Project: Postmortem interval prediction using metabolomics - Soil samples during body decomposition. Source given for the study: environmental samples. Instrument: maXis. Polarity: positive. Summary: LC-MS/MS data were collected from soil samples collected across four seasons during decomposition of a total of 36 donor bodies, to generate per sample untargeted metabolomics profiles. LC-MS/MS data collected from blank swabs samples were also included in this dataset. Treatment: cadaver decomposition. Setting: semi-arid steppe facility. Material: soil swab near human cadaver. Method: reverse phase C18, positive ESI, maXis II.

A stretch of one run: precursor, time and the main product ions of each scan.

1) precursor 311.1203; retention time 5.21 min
top, 50-100% at m/z 311.122.
high, 15-50% at m/z 149.062, 161.017, 291.192, 295.226.
mid, 4-15% at m/z 120.088, 121.097, 127.074, 127.107, 137.090, 163.072, 171.100, 189.104, 214.994, 221.157, 223.208, 225.149, 241.188, 293.245, 294.218, 295.112, 309.191.

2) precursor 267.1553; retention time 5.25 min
top, 50-100% at m/z 267.153.
high, 15-50% at m/z 141.105, 181.060, 209.133, 263.078, 265.145.
mid, 4-15% at m/z 153.126, 189.122, 221.184, 223.223, 235.115, 249.137, 251.199.

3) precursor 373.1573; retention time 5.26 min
top, 50-100% at m/z 163.077, 373.157.
high, 15-50% at m/z 149.056, 179.070, 183.127, 189.045, 202.142, 208.106, 238.105, 250.170, 253.063, 269.151, 278.214, 286.086, 288.126, 357.210, 371.248.
mid, 4-15% at m/z 155.104, 184.132, 231.084, 269.133, 371.139.

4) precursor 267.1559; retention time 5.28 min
top, 50-100% at m/z 267.156.
high, 15-50% at m/z 248.173, 265.175.
mid, 4-15% at m/z 109.096, 147.101, 153.122, 165.086, 175.073, 178.999, 221.182, 223.911, 233.067, 249.224, 252.127, 265.128.

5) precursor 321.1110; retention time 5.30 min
top, 50-100% at m/z 181.133, 249.063, 300.283, 301.292, 319.160, 319.220, 319.308.
high, 15-50% at m/z 123.119, 165.086, 259.178, 271.283, 284.024, 284.287.
mid, 4-15% at m/z 109.886.

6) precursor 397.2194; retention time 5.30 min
top, 50-100% at m/z 395.155, 395.231, 397.215.
high, 15-50% at m/z 107.052, 107.071, 119.089, 166.090, 195.066, 201.142, 216.928, 250.117, 275.152, 283.163, 306.290, 337.065, 337.099, 358.197, 363.183, 370.142, 379.250, 395.099, 395.193.

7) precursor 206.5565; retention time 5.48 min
top, 50-100% at m/z 105.035.
high, 15-50% at m/z 106.034, 179.003, 195.045.
mid, 4-15% at m/z 105.001, 119.901, 133.079, 197.007, 199.019, 200.986, 203.033, 204.064, 205.038.

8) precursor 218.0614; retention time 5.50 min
top, 50-100% at m/z 105.032.
high, 15-50% at m/z 106.036, 160.988, 161.984, 164.955, 183.102, 195.037, 196.996, 214.992, 215.023.
mid, 4-15% at m/z 123.092, 137.010, 178.998, 197.188, 198.928.

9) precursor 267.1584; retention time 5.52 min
top, 50-100% at m/z 91.053, 135.119, 197.004, 203.150, 233.207, 250.168, 251.204, 265.221.
high, 15-50% at m/z 123.843, 169.106, 223.175, 249.140.

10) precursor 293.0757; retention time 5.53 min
top, 50-100% at m/z 293.079.
high, 15-50% at m/z 149.060.
mid, 4-15% at m/z 132.090, 160.996, 175.145, 176.114, 188.121, 189.108, 193.124, 229.119, 249.209, 271.032, 275.213, 277.180, 277.212, 283.036, 291.196.
low, 0-4% at m/z 291.346.

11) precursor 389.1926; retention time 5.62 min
top, 50-100% at m/z 389.191.
high, 15-50% at m/z 149.060, 201.167, 233.079.
mid, 4-15% at m/z 95.084, 121.104, 132.098, 189.107, 234.084, 239.181, 245.207, 274.119, 285.051, 324.287, 349.182, 351.292, 352.299, 363.154, 371.230, 380.175, 387.098, 387.176.

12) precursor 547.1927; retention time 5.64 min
top, 50-100% at m/z 337.105.
high, 15-50% at m/z 233.075, 338.101, 545.182, 545.352.
mid, 4-15% at m/z 261.112, 333.120, 337.027, 337.216, 529.355, 545.285, 547.199.

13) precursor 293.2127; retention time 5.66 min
top, 50-100% at m/z 253.133.
high, 15-50% at m/z 107.083, 153.121, 165.138, 175.109, 219.112, 227.038, 246.192, 247.083, 259.083, 264.092, 275.205, 277.204, 291.181.
mid, 4-15% at m/z 101.020, 123.078, 161.123, 177.128, 198.202, 254.129, 254.154, 276.213.

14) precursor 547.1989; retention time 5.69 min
top, 50-100% at m/z 337.106.
high, 15-50% at m/z 338.110.
mid, 4-15% at m/z 233.074, 338.079, 545.311, 545.365.

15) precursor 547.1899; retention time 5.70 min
top, 50-100% at m/z 337.104.
high, 15-50% at m/z 233.079, 338.110.
mid, 4-15% at m/z 234.077, 234.097, 545.335.

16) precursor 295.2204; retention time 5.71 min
top, 50-100% at m/z 279.230, 295.222.
high, 15-50% at m/z 97.098, 111.124, 133.065, 161.122, 163.106, 180.106, 194.116, 197.136, 237.110, 261.196, 293.229.
mid, 4-15% at m/z 93.067, 105.031, 155.137, 170.964, 179.127, 215.007, 233.250, 277.200, 293.145.

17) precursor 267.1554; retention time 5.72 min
top, 50-100% at m/z 251.197.
high, 15-50% at m/z 111.083, 131.085, 155.105, 179.011, 191.188, 197.014, 205.179, 215.025, 233.118, 249.128, 249.226, 250.148.
mid, 4-15% at m/z 203.053, 232.203, 249.178.

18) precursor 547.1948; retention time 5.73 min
top, 50-100% at m/z 337.102.
high, 15-50% at m/z 233.078, 338.113.
mid, 4-15% at m/z 233.053, 545.297, 545.344.

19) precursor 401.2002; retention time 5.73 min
top, 50-100% at m/z 401.204.
high, 15-50% at m/z 399.305.
mid, 4-15% at m/z 121.100, 137.126, 141.093, 163.076, 183.089, 211.162, 216.036, 220.957, 233.107, 259.092, 267.019, 271.062, 275.075, 289.088, 299.174, 319.155, 345.155, 349.206, 371.078, 399.081.

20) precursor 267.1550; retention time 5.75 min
top, 50-100% at m/z 267.153.
high, 15-50% at m/z 251.190.
mid, 4-15% at m/z 121.094, 139.073, 161.143, 165.103, 182.023, 185.142, 189.124, 203.111, 205.201, 216.031, 219.057, 231.193, 232.228, 247.046, 249.143, 249.227.

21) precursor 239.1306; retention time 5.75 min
top, 50-100% at m/z 163.071.
high, 15-50% at m/z 105.033.
mid, 4-15% at m/z 107.081, 117.088, 133.097, 190.140, 221.185.

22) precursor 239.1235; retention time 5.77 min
top, 50-100% at m/z 163.076.
high, 15-50% at m/z 105.036, 163.041, 164.073.
mid, 4-15% at m/z 106.038, 117.071, 117.091, 133.085, 165.116.

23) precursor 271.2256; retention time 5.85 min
top, 50-100% at m/z 95.090, 125.126, 211.202, 217.196, 229.151.
high, 15-50% at m/z 159.103, 225.210, 235.207, 253.196.

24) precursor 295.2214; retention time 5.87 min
top, 50-100% at m/z 277.212.
high, 15-50% at m/z 97.064, 99.079, 111.079, 155.146, 158.102, 159.087, 181.124, 183.139, 189.106, 191.108, 196.144, 248.179, 258.185, 259.189, 278.220, 279.193, 279.229, 293.128, 293.211.
mid, 4-15% at m/z 151.102, 201.163.

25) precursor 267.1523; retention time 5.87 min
top, 50-100% at m/z 267.153.
mid, 4-15% at m/z 95.041, 115.075, 119.089, 121.106, 191.096, 205.153, 207.010, 211.133, 215.025, 239.037, 243.051, 249.141, 250.233, 251.086.
low, 0-4% at m/z 97.098, 249.207.

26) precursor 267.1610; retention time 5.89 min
top, 50-100% at m/z 111.121, 153.031, 215.014, 249.126, 251.192.
high, 15-50% at m/z 135.119, 265.137.

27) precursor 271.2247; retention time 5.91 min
top, 50-100% at m/z 95.086, 151.097, 151.117, 153.110, 172.087, 198.152, 207.210, 224.217, 225.202, 225.223, 229.225, 236.209.
high, 15-50% at m/z 143.080, 169.115, 207.186, 217.192, 235.197, 253.206.

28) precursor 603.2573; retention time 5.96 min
top, 50-100% at m/z 261.108, 365.136.
high, 15-50% at m/z 262.111.
mid, 4-15% at m/z 333.213, 337.104, 366.131.

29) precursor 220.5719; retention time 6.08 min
top, 50-100% at m/z 105.032, 163.030, 163.075.
high, 15-50% at m/z 96.088, 106.035, 164.086, 177.072.

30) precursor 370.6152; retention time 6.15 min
top, 50-100% at m/z 105.034, 163.073.
high, 15-50% at m/z 368.147.
mid, 4-15% at m/z 91.057, 99.078, 107.081, 135.117, 163.015, 164.082, 199.094, 209.023, 212.983, 219.180, 252.974, 253.013, 267.225, 299.003, 317.004, 353.267.

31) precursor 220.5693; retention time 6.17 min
top, 50-100% at m/z 105.033, 163.078.
high, 15-50% at m/z 163.043, 197.018.
mid, 4-15% at m/z 89.919, 105.011, 182.962, 194.968.

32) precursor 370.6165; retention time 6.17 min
top, 50-100% at m/z 163.075.
high, 15-50% at m/z 105.034, 106.043, 368.148.
mid, 4-15% at m/z 97.097, 105.010, 163.047, 164.069, 219.214, 237.099, 251.163, 252.973, 253.187, 261.034, 276.202, 293.049, 311.050, 334.019, 335.167, 349.039, 352.144, 368.060.

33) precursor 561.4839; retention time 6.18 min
top, 50-100% at m/z 561.486.
mid, 4-15% at m/z 279.232.
low, 0-4% at m/z 109.102, 173.129, 191.173, 203.179, 249.261, 305.243, 307.252, 320.265, 322.285, 335.285, 365.130, 365.263, 391.361, 419.385, 463.386, 525.462, 543.470, 559.194, 559.270, 559.377.

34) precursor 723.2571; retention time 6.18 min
top, 50-100% at m/z 381.110.
high, 15-50% at m/z 365.135, 382.112.
mid, 4-15% at m/z 147.110, 175.112, 216.088, 349.240, 367.143, 378.230, 380.937, 383.088, 384.219, 411.133, 415.254, 423.079, 493.280, 540.409, 605.263, 705.396, 720.476, 721.421, 721.475.

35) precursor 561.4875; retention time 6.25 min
top, 50-100% at m/z 561.486.
mid, 4-15% at m/z 171.089, 171.111, 293.221, 293.249, 307.263, 321.227, 337.101, 365.094, 365.144, 435.332, 447.422, 543.498, 559.332.
low, 0-4% at m/z 113.099, 173.132, 209.148, 221.155, 317.293, 415.247, 447.390, 507.454.

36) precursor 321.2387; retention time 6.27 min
top, 50-100% at m/z 321.238.
high, 15-50% at m/z 107.073, 319.222.
mid, 4-15% at m/z 85.063, 99.080, 151.092, 161.130, 162.095, 207.180, 259.144, 275.151, 305.212, 319.155.

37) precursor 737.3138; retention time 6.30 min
top, 50-100% at m/z 337.101, 423.198.
high, 15-50% at m/z 338.108, 424.203.
mid, 4-15% at m/z 261.104, 339.117, 341.263, 365.084, 365.135, 381.120, 382.138, 393.159, 419.220, 423.115, 424.136, 425.220.

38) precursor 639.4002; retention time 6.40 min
top, 50-100% at m/z 639.401.
mid, 4-15% at m/z 265.091, 337.107, 341.204, 341.266, 342.211, 365.137, 553.296.
low, 0-4% at m/z 105.052, 295.152, 296.221, 319.223, 325.171, 338.104, 339.014, 339.106, 343.210, 347.169, 365.112, 391.188, 537.357, 636.437.

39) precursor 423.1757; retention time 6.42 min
top, 50-100% at m/z 423.175.
mid, 4-15% at m/z 180.988, 237.044, 421.213.
low, 0-4% at m/z 89.061, 120.984, 185.066, 187.056, 212.067, 217.050, 238.011, 239.144, 279.220, 287.240, 301.122, 302.129, 311.205, 347.280, 361.210, 420.360, 421.110, 421.275.

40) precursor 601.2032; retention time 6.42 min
top, 50-100% at m/z 601.204.
mid, 4-15% at m/z 233.082, 261.108, 365.133, 366.137, 381.095.
low, 0-4% at m/z 133.100, 155.109, 163.077, 217.101, 226.083, 234.069, 258.245, 298.202, 319.228, 337.104, 382.105, 479.180, 598.405, 598.460, 598.490, 599.363.

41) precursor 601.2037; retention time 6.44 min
top, 50-100% at m/z 601.206.
high, 15-50% at m/z 365.132.
mid, 4-15% at m/z 233.081, 319.223, 381.092.
low, 0-4% at m/z 133.090, 197.043, 201.027, 233.005, 261.072, 261.101, 262.115, 283.190, 283.267, 319.200, 337.105, 365.038, 366.117, 366.135, 473.154, 479.152, 599.465.

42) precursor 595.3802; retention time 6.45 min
top, 50-100% at m/z 595.384.
mid, 4-15% at m/z 139.104, 141.084, 151.120, 165.073, 177.103, 194.092, 227.130, 251.117, 269.157, 270.256, 277.110, 283.146, 297.249, 315.291, 319.187, 320.221, 349.237, 371.242, 415.256, 547.369, 593.350.

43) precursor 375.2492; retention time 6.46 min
top, 50-100% at m/z 375.248.
mid, 4-15% at m/z 149.058, 163.079, 195.090, 233.074, 373.275.
low, 0-4% at m/z 138.062, 140.077, 177.067, 195.119, 237.189, 249.106, 285.027, 356.224, 356.272, 371.092, 373.190.

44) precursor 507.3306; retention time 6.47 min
top, 50-100% at m/z 507.332.
mid, 4-15% at m/z 163.081, 321.225, 505.231, 505.289.
low, 0-4% at m/z 99.039, 111.105, 149.061, 159.126, 171.067, 183.104, 183.210, 191.063, 215.088, 231.062, 237.117, 246.158, 279.109, 319.219, 341.111, 421.218, 505.149.

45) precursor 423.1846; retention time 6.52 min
top, 50-100% at m/z 421.347, 423.181.
high, 15-50% at m/z 133.086, 239.148, 240.147, 301.135.
mid, 4-15% at m/z 85.103, 143.049, 151.078, 160.121, 180.979, 181.149, 187.167, 189.047, 195.125, 224.067, 287.119, 305.205, 388.238, 421.199, 421.257, 421.295.

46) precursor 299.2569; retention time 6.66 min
top, 50-100% at m/z 299.253.
high, 15-50% at m/z 101.059, 121.053, 147.128, 169.122, 179.140, 246.218, 280.230, 297.214, 297.242.
mid, 4-15% at m/z 107.050, 109.093, 111.119, 121.105, 135.109, 165.162, 177.158, 185.136, 239.125, 245.230, 279.257, 280.187.

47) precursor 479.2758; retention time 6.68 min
top, 50-100% at m/z 219.003, 479.273.
high, 15-50% at m/z 137.000, 191.011, 237.016, 293.076, 349.139, 405.204.
mid, 4-15% at m/z 173.001, 193.059, 200.987, 220.009, 249.127, 275.068, 406.210, 423.216, 465.373.

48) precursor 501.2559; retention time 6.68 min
top, 50-100% at m/z 501.254.
mid, 4-15% at m/z 215.045, 371.114, 427.183, 445.168, 445.200.
low, 0-4% at m/z 171.112, 216.037, 258.999, 271.068, 303.150, 326.966, 327.130, 343.130, 389.135, 399.184, 402.188, 403.225, 428.197, 443.338, 446.185, 499.353.

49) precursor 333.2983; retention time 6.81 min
top, 50-100% at m/z 149.062, 151.099, 333.295.
high, 15-50% at m/z 89.063, 113.137, 133.088, 151.072, 152.099.
mid, 4-15% at m/z 85.083, 85.104, 99.115, 109.031, 127.159, 149.035, 183.213, 227.171, 265.192, 271.236, 271.280, 313.209.

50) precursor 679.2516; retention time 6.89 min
top, 50-100% at m/z 365.134.
high, 15-50% at m/z 337.101, 366.135, 677.476.
mid, 4-15% at m/z 338.103, 677.390.

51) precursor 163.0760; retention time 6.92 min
top, 50-100% at m/z 105.033.
high, 15-50% at m/z 91.052, 106.041.

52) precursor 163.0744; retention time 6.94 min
top, 50-100% at m/z 163.072.
high, 15-50% at m/z 105.034.
mid, 4-15% at m/z 106.036.
low, 0-4% at m/z 105.066.

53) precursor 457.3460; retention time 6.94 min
top, 50-100% at m/z 457.346.
mid, 4-15% at m/z 123.116, 211.205, 229.214, 269.064, 441.313, 455.223, 455.318.
low, 0-4% at m/z 113.046, 135.037, 147.926, 153.088, 194.199, 218.048, 234.148, 309.189, 323.190, 339.226, 365.305, 407.325, 442.364, 455.290.

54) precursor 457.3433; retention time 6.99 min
top, 50-100% at m/z 457.347.
mid, 4-15% at m/z 135.048, 175.109, 229.238, 287.251, 455.280.
low, 0-4% at m/z 109.097, 173.061, 187.129, 205.107, 223.061, 259.036, 288.257, 340.277, 343.877, 347.060, 389.168, 423.286, 437.322, 439.332, 455.302, 455.358.

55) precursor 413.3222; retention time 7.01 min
top, 50-100% at m/z 413.321.
mid, 4-15% at m/z 411.297, 411.362.
low, 0-4% at m/z 121.100, 146.104, 163.081, 166.125, 183.140, 185.130, 191.181, 199.148, 201.089, 233.067, 255.209, 259.200, 277.211, 293.296, 387.943, 388.816, 393.364, 395.336, 395.378.

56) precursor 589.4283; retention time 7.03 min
top, 50-100% at m/z 589.427.
mid, 4-15% at m/z 409.349.
low, 0-4% at m/z 199.143, 239.074, 242.232, 245.108, 251.133, 275.078, 343.263, 348.239, 351.278, 403.249, 409.262, 410.348, 411.348, 413.357, 427.327, 428.350, 443.357, 481.329, 497.313, 529.375.

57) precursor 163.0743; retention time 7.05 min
top, 50-100% at m/z 105.036, 163.076.

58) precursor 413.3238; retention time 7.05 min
top, 50-100% at m/z 413.323.
high, 15-50% at m/z 411.360.
mid, 4-15% at m/z 119.096, 183.098, 257.117, 394.333, 395.277, 395.364, 411.265.
low, 0-4% at m/z 95.065, 105.064, 139.098, 169.116, 201.151, 207.211, 213.156, 225.163, 235.139, 253.189, 301.215, 377.314, 396.359.

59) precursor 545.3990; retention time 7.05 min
top, 50-100% at m/z 337.104, 545.400.
mid, 4-15% at m/z 233.082, 338.098.
low, 0-4% at m/z 261.107, 338.036, 395.359.

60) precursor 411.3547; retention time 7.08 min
top, 50-100% at m/z 105.035, 124.125, 158.066, 161.062, 166.080, 177.124, 188.123, 203.138, 204.188, 211.144, 213.156, 239.113, 281.227, 393.342.
high, 15-50% at m/z 95.091, 155.098, 161.097, 175.120, 185.113, 261.256, 353.336, 395.375.
